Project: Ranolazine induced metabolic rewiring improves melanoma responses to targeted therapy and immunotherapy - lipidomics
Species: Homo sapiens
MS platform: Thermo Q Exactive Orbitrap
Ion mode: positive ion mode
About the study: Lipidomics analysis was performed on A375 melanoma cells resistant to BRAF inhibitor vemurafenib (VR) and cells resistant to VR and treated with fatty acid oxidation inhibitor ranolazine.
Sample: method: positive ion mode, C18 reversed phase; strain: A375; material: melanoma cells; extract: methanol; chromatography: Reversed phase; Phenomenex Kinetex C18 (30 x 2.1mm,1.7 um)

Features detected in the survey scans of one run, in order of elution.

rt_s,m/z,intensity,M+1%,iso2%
13,261.1308,7.2e5,-,-
13,159.0277,7.2e5,-,-
13,284.8413,4.6e5,-,-
15,164.9300,2.4e7,-,-
15,220.9095,9.2e6,-,-
15,222.9065,6.3e6,-,-
15,444.8711,4.2e6,-,-
15,302.8290,3.6e6,-,-
15,420.8267,3.3e6,-,-
15,418.8296,2.7e6,-,-
15,278.8681,2.5e6,-,-
15,280.8649,2.4e6,-,-
15,137.0709,2.4e6,-,-
15,502.8296,2.2e6,-,-
15,304.8261,2.2e6,-,-
15,302.9125,2.2e6,-,-
15,360.8710,2.0e6,-,-
15,362.8679,1.8e6,-,-
15,500.8327,1.8e6,-,-
15,560.7888,1.7e6,-,-
15,422.8237,1.7e6,-,-
15,304.9095,1.4e6,-,-
15,642.7914,1.4e6,-,-
15,446.8682,1.3e6,-,-
15,338.8232,1.2e6,-,-
15,224.9035,1.1e6,-,-
15,558.7916,1.1e6,-,-
15,504.8271,1.1e6,-,-
15,362.7846,1.0e6,-,-
15,360.7877,9.9e5,-,-
15,586.8304,8.5e5,-,-
15,644.7881,7.9e5,-,-
15,414.7354,6.0e5,-,-
15,364.8653,5.6e5,-,-
15,296.8210,5.5e5,-,-
15,354.7799,5.5e5,-,-
15,478.7021,5.3e5,-,-
15,472.6942,4.9e5,-,-
15,412.7385,4.0e5,-,-
16,244.9539,4.5e7,4,33
